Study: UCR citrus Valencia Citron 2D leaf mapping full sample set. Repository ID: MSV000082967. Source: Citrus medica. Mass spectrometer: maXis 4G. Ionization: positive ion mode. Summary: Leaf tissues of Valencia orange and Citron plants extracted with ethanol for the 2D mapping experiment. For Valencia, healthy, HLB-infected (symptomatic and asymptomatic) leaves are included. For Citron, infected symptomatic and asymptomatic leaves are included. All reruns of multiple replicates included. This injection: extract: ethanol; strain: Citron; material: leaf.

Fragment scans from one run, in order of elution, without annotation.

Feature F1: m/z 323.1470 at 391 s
strong (>30%): 323.1456
medium (5-30%): 109.1005 113.0561 142.9855 166.9806 251.0888 261.1064 281.0526 299.8613 307.2628

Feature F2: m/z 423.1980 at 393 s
strong (>30%): 423.1964
medium (5-30%): 123.1153 204.1439 224.9670 246.9705 267.9450 313.0684 346.1620 349.1752 401.0340

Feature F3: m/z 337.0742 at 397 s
strong (>30%): 337.0781
medium (5-30%): 131.0858 141.0558 166.0498 194.9791 211.9413 215.1406 217.0468 235.1200 251.0378 261.9291 289.1768 290.0231 294.0698 305.2400 324.8622

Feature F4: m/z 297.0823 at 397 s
strong (>30%): 97.9930 129.0407 196.9705 199.0609 213.0026 221.9970 223.0305 225.0444 227.0400 227.8142 229.0087 235.1257 265.0101 267.0067 268.0031 281.0284 281.0525 283.0252 284.0280
medium (5-30%): 199.1036 220.9586 282.0644

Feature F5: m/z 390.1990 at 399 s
strong (>30%): 285.0984 381.1911
medium (5-30%): 98.9847 129.0449 155.1208 179.1075 275.0365 286.0952 300.1644 319.2303 332.1366 333.1722 340.1298 340.1859 345.0128 348.1735 351.1976 351.2593 353.1846 381.6976 382.6962 390.2040

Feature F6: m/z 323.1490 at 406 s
strong (>30%): 323.1477
medium (5-30%): 83.0840 167.1052 169.0462 175.1463 207.0178 207.0757 213.0245 221.1327 223.0491 241.0358 241.9438 242.9356 247.0193 263.1714 266.0843 276.9564 281.0025 286.0318 305.9465 321.1314
weak (<5%): 251.0978

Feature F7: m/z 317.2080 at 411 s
strong (>30%): 317.2086
medium (5-30%): 106.0892 107.0810 114.0973 149.0597 225.0251 238.1091 262.8289 299.1956 315.1643
weak (<5%): 136.1196 167.0807 171.0847 211.9974 289.9609

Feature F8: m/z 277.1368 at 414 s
strong (>30%): 156.0358 277.1368
medium (5-30%): 79.0537 83.0119 121.0991 130.9989 149.0134 158.9621 167.0186 171.0009 191.0209 193.1230 194.9283 205.1110 215.1765 217.0184 233.0257
weak (<5%): 93.0680 132.9232 142.9931 176.9967 245.1068

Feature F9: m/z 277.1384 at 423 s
strong (>30%): 156.0353 277.1379
medium (5-30%): 128.0216 130.9990 135.1160 147.0331 149.0132 152.9863 165.0428 167.0256 191.0204 196.1125 210.0411 217.1231 218.1047 219.0163 219.1729 221.0281 237.1738 242.0976 254.0093
weak (<5%): 217.0773

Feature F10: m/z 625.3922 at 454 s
strong (>30%): 625.3937
medium (5-30%): 273.1565 305.9666 622.0301
weak (<5%): 188.0802 201.9781 240.1690 287.1457 315.1820 332.1720 339.1278 397.1454 400.2340 411.1954 413.9801 461.3930 475.2190 487.1561 493.2899 548.2353 622.4089 623.3101

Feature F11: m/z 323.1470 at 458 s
strong (>30%): 323.1496
medium (5-30%): 81.0693 83.0869 84.0410 90.9520 107.0839 139.0015 151.1057 157.1094 165.0686 165.0895 196.9856 211.9198 219.0570 221.9620 275.2014 276.1968 277.2299 303.2377 308.9025 316.2247 321.2413

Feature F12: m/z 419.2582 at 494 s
strong (>30%): 183.0397
medium (5-30%): 155.0120 159.1207 184.0437 185.0430 237.2238 255.0779 337.2740 341.0016 342.2249 347.9556 358.0322 361.9549 372.2346 373.1839 381.2672 382.6988 382.9554 384.3584 397.0511 417.1872 419.2637

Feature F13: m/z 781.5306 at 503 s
strong (>30%): 781.5280
weak (<5%): 99.1129 133.0878 145.0497 246.0864 299.2405 301.1709 302.9279 441.2767 517.1262 518.9667 601.0797 618.1531 619.8347 660.2959 674.9344 676.0182 694.1093 719.5536 777.1927 777.5818 779.3455

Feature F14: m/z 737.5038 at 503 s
strong (>30%): 737.5016
weak (<5%): 253.1355 289.1835 290.9668 299.9682 358.8672 386.2059 443.7395 493.2179 517.1585 525.1985 540.2559 581.2413 611.4446 655.2790 685.4664 714.0204 733.5289 734.4595 734.5559 735.4780 735.6003

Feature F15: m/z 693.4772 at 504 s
strong (>30%): 693.4752
weak (<5%): 89.0603 117.1137 170.1986 305.0424 331.1662 369.2134 377.2603 410.4408 412.1866 460.2296 474.8164 529.0512 560.2454 566.5955 591.2318 591.2675 603.8542 633.3056 652.0316 673.5340 690.5458

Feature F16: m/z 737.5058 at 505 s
strong (>30%): 737.4987
medium (5-30%): 177.0535 201.1051 221.0032 240.9833 313.2708 333.9831 335.1454 336.8943 422.1038 426.1492 431.0518 433.1999 490.2043 501.7224 541.1426 579.0250 584.1983 639.0848 659.9202
weak (<5%): 384.2345 735.2914

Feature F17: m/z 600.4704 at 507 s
strong (>30%): 89.0602 583.4527 585.4564 600.4726
medium (5-30%): 87.0414 123.0405 133.0843 133.1087 158.1025 158.9999 214.1872 248.0211 301.2614 302.2848 400.1686 400.8414 415.2670 495.3892 535.1046 562.4083 579.7779 584.4445

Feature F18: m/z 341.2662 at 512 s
strong (>30%): 341.2646
medium (5-30%): 215.0303 251.1316 265.1546 307.9978 315.7689 321.1768 336.8868

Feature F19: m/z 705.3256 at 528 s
strong (>30%): 608.2637 609.2722
medium (5-30%): 147.0464 191.1087 226.1498 288.1584 317.1956 376.1055 433.1990 447.2200 475.2173 535.2524 536.2256 549.2553 557.3444 607.2621 705.3340
weak (<5%): 237.1386 432.1937 449.1906 476.2170 482.9297

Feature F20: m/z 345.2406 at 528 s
strong (>30%): 345.2385
medium (5-30%): 83.0842 302.0157
weak (<5%): 91.0490 263.9064 280.0148

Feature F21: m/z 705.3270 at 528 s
strong (>30%): 608.2646
medium (5-30%): 476.2207 535.2260 549.2357 609.2694 610.2697 611.2702 705.3295
weak (<5%): 147.0438 186.1312 225.1631 251.1169 281.0918 290.8918 303.1421 348.0093 384.0274 432.1934 447.2198 475.2227 488.9632 607.2641

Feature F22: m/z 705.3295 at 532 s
strong (>30%): 608.2619 609.2673
medium (5-30%): 147.0435 247.1284 328.1498 433.1859 447.2239 475.2138 476.2090 503.2163 535.2328 536.2372 549.2482 593.2645 607.2430 610.2695 705.3271
weak (<5%): 157.0181 212.0743 213.1346 237.0644 432.1929

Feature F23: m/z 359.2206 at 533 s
strong (>30%): 359.2242
medium (5-30%): 107.0799 146.9722 147.0457 196.0649 197.1094 248.9016 273.0178 311.9953 341.2000 341.2241 342.2130

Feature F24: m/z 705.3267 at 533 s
strong (>30%): 608.2628
medium (5-30%): 313.2834 475.2079 535.2343 607.2498 609.2721 610.2801 611.2686 705.3372
weak (<5%): 237.1477 305.0912 472.1780 479.2428 496.1372 500.1057 539.2425 549.2581 608.1957 608.3511 609.2014 645.7663 660.8616

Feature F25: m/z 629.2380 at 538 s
strong (>30%): 553.2236 629.2401
medium (5-30%): 312.1907 353.2404 405.3156 477.2210 478.1994 482.1784 490.0441 495.1909 499.6876 526.2292 529.1666 538.2281 554.1740 554.2321 555.2770 564.4597 597.2155 602.0165 602.3284 608.2769

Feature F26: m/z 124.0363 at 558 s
strong (>30%): 124.0355
medium (5-30%): 83.9293 96.0520

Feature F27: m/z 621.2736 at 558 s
strong (>30%): 621.2752
medium (5-30%): 417.1706 433.2040 474.2076 519.2407 547.2335 549.2454 593.2726
weak (<5%): 291.0959 405.2085 419.1928 420.2296 446.2159 447.2114 461.1987 473.3141 475.2149 521.2540 548.2372 575.2808 594.2712 595.3014

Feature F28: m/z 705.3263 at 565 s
strong (>30%): 608.2615 609.2715
medium (5-30%): 156.0767 162.9044 342.1726 346.1247 417.1656 447.2180 458.1267 475.2137 476.2392 477.1998 494.2371 504.2670 535.2343 549.2428 561.2028 600.7459 607.2521 609.3250 610.2719 654.4299

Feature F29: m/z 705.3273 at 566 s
strong (>30%): 608.2628 609.2727
medium (5-30%): 134.0577 232.1027 304.1507 314.1297 390.1829 402.1686 446.2020 447.2169 475.2141 476.1708 476.2171 479.0576 521.2209 535.2339 548.2579 593.2787 607.2545 608.3234 608.4113 610.2696

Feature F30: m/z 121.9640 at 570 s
strong (>30%): 121.9656
medium (5-30%): 98.9492

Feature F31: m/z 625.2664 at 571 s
strong (>30%): 538.2666 625.2651
medium (5-30%): 407.2190 408.2217 434.2465 451.2055 452.2269 453.2246 465.2269 475.2531 493.2561 504.2761 521.2641 522.2625 523.2389 537.2362 539.2686 547.2279 549.2535 561.6455 565.2632 622.0301

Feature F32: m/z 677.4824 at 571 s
strong (>30%): 677.4836
medium (5-30%): 115.9560 149.0905 175.1481 188.8994 241.1598 283.9288 285.0326 305.1841 358.2797 423.0657 444.6510 486.2335 527.2100 527.2665 530.3782 584.8187 607.2744 613.9986 643.2173 643.2563 651.5694

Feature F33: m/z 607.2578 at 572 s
strong (>30%): 607.2598
medium (5-30%): 89.0592 182.9715 211.9452 220.0227 269.1322 334.3527 384.2837 397.9076 431.2258 445.0041 445.2392 460.1898 475.2094 478.2119 490.1686 491.2327 547.2293 548.2609 575.2256 603.3901 605.4177

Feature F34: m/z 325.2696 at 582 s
strong (>30%): 325.2726
medium (5-30%): 159.1146 189.0453 223.0934 251.9066 268.7933 275.8922 285.2815 323.1512

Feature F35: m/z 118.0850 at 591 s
strong (>30%): 118.0862
medium (5-30%): 75.9488

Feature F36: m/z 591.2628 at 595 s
strong (>30%): 591.2621
medium (5-30%): 430.2073 473.2458 474.2301 487.2616
weak (<5%): 197.1075 401.1690 417.2015 429.1990 445.2399 448.2698 459.2119 472.2152 475.2167 488.2472 502.2251 504.2477 531.2492 532.2567 533.2634 559.9349 576.2739

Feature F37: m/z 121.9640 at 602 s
strong (>30%): 121.9642
medium (5-30%): 80.9298 97.9821

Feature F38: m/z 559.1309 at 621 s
strong (>30%): 559.1291
medium (5-30%): 373.0962 557.2226
weak (<5%): 136.9192 170.0499 212.0060 221.0886 225.0706 227.0372 232.0118 241.9510 243.1579 267.9952 274.9650 307.9886 331.2173 332.1315 374.0901 396.0893 432.0453 441.8781 529.2371

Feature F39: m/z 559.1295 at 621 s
strong (>30%): 559.1309
medium (5-30%): 371.1004
weak (<5%): 162.9698 198.0918 223.0647 225.0632 227.0618 227.8979 237.1467 299.0698 300.7138 301.0477 355.0731 373.0926 374.0975 405.7352 428.1440 513.8665 523.9055 532.8517 534.9983 557.3696

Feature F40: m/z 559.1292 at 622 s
strong (>30%): 559.1311
weak (<5%): 121.1010 185.9608 198.0075 223.0529 227.0327 237.1457 299.0588 299.0810 325.1208 351.2511 356.9793 369.8235 372.0967 373.1042 374.0946 429.9381 437.7833 494.0719 520.8922 522.8757 553.7901

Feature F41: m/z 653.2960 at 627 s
strong (>30%): 565.2455 653.2998
medium (5-30%): 201.1144 293.2090 295.1546 405.2463 410.1565 418.2227 433.2396 452.2154 477.2164 479.2435 489.2102 492.2159 493.2661 503.2581 507.2853 521.2609 522.2626 537.2321 566.2525 567.2513

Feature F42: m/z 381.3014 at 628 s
strong (>30%): 381.2986
weak (<5%): 123.0375 134.9836 139.1109 169.0200 193.0822 203.0860 228.9539 241.0567 242.1322 252.9661 261.2164 323.1381 337.0184 339.1794 341.1805 341.3035 348.8957 356.2359 368.9938 378.2756 378.7894

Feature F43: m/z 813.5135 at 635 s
strong (>30%): 813.5146
medium (5-30%): 215.1710 301.1205 410.1229 583.1609 588.6870 630.7726 667.4763 674.3724 775.4316
weak (<5%): 169.0398 519.2942 537.2878 599.2320 613.8550 706.3696 718.9910 809.4170

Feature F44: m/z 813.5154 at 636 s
strong (>30%): 813.5168
medium (5-30%): 123.0808 136.1187 157.0120 162.0965 265.1811 279.9738 290.9173 301.0514 317.2058 323.1487 335.2552 354.9301 396.9153 502.0417 519.2943 535.2894 683.1993 720.7161 744.4591 809.5530 810.4404

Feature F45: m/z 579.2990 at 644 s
strong (>30%): 226.1096 295.8768 384.9140 460.2321 461.2290 486.3631 494.1934 507.2725 551.2976 561.2858 562.2985
medium (5-30%): 196.0357 237.1128 239.1582 382.3028 410.1732 435.2609 445.1947 449.1913 459.2233 461.2818 534.8570

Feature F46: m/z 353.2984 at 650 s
strong (>30%): 353.3011
medium (5-30%): 77.0051 86.1113 95.0166 131.0829 146.1093 147.0864 172.9151 173.9902 176.9505 183.0560 193.0864 201.9720 215.9968 245.1544 253.2871 264.2414 313.2993 331.2961 332.3004 349.3147 351.1718

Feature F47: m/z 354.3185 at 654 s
strong (>30%): 331.3021
medium (5-30%): 109.1026 124.0379 129.0724 131.0871 146.0801 149.0988 153.1657 171.1134 204.0207 211.9486 243.0950 281.2973 295.2857 308.8999 311.9254 313.2934 330.8818 331.2649 331.3369 344.7995 347.9518

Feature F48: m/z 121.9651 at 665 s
strong (>30%): 121.9648
medium (5-30%): 103.9602 108.0125
weak (<5%): 114.9794

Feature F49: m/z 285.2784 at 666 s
strong (>30%): 285.2826
medium (5-30%): 89.0633 95.0845 97.0650 103.0786 115.0733 121.0980 135.1146 151.1113 158.9268 217.8805 251.9046 265.2526
weak (<5%): 125.0900 243.0011

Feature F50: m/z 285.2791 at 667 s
strong (>30%): 285.2813
medium (5-30%): 85.0987 89.0609 97.0648 103.0780 124.0848 125.0950
weak (<5%): 83.0844 107.0664 111.1132 113.0583 117.0897 125.1301 174.0540 181.0803 187.1682 217.1234 218.9492 233.2132 242.1441 248.9937 267.2716

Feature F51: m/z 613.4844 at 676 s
strong (>30%): 613.4885
medium (5-30%): 95.0884 135.1198 161.1211 163.1474 173.1291 175.1415 235.2128 259.2092 305.1136 307.1814 310.8947 316.2255 335.2647 337.2780 463.3471 574.4684 582.5764 595.4646 596.4766 610.4341 611.3837

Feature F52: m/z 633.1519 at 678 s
strong (>30%): 633.1496
medium (5-30%): 372.0934 373.0947
weak (<5%): 225.0456 226.0572 255.1235 277.1843 283.0407 285.0118 287.0184 297.0757 301.0634 357.0582 430.0906 447.1151 448.1293 509.4052 526.7890 549.9355 564.7079 578.3792 608.1418

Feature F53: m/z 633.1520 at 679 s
strong (>30%): 633.1482
medium (5-30%): 371.0985 631.4269
weak (<5%): 196.9772 215.9973 217.0854 224.0626 225.0575 226.0491 227.0421 261.1555 284.0350 301.0630 336.9945 356.0777 357.0666 445.1256 480.8695 507.0885 531.8015 577.4625 601.6486

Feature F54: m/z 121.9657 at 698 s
strong (>30%): 121.9662
medium (5-30%): 81.0777 102.9524 118.9720

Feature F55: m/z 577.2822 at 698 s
strong (>30%): 503.2444 549.2905 550.2847 577.2856
medium (5-30%): 270.0933 287.1521 341.1880 349.1492 376.1676 380.9104 391.1742 403.1985 405.2056 406.2155 417.2043 421.2452 432.1905 435.2511 447.1796 448.1810 461.2066 575.3921

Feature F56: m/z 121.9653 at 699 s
strong (>30%): 121.9663
medium (5-30%): 80.9255 114.9800 115.9479
weak (<5%): 82.9372

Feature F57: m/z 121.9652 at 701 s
strong (>30%): 121.9660
weak (<5%): 80.9274 114.9794 116.9756

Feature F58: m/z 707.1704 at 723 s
strong (>30%): 707.1717
medium (5-30%): 175.9504 281.0558 357.0657 360.0463 373.1033 374.1071 704.4801
weak (<5%): 151.0220 209.0274 211.9863 224.0640 225.0369 237.1059 281.9240 301.0565 355.0554 371.0715 497.3824 545.9835 548.5375 642.7400

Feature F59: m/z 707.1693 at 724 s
strong (>30%): 707.1707
medium (5-30%): 299.0763 300.0694
weak (<5%): 225.0365 225.0764 242.8512 285.0065 287.0075 291.1981 324.1780 355.0872 358.0653 373.1016 374.1017 431.0874 432.0847 448.1164 542.2784 647.4707 681.0425 703.5582 705.5482

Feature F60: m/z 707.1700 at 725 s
strong (>30%): 707.1669
medium (5-30%): 372.1042
weak (<5%): 223.0553 225.0347 227.0350 233.1752 285.0263 287.0103 299.0677 352.6641 356.0749 357.0635 359.0515 360.0364 371.1080 373.1057 429.0855 446.1283 447.1043 559.5190 560.4116 664.9682

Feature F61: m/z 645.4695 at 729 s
strong (>30%): 645.4760
medium (5-30%): 237.9553 255.0190 293.1699 293.2002 295.2370 300.8051 333.1991 339.1975 381.1920 389.2393 390.2375 397.0465 441.2953 499.3729 519.4008 583.9828 597.0961 605.4844 643.2899 643.4721

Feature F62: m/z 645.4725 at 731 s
strong (>30%): 645.4694
medium (5-30%): 194.9621 215.9976 219.9754 277.1374 283.1467 292.9298 333.1977 333.2280 360.7496 364.9080 389.2385 391.2025 538.6682 588.4551 606.2705
weak (<5%): 378.1413 468.7598 514.1906 519.4042 596.1528 597.8088

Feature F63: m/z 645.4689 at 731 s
strong (>30%): 645.4715
medium (5-30%): 138.0131 160.0897 183.0384 317.8787 333.2055 395.8512 519.4019 521.5698
weak (<5%): 165.9270 171.0147 200.9028 332.2070 335.2325 349.1810 389.2255 405.9828 480.7442 504.3925 548.4346 600.9076 642.4774
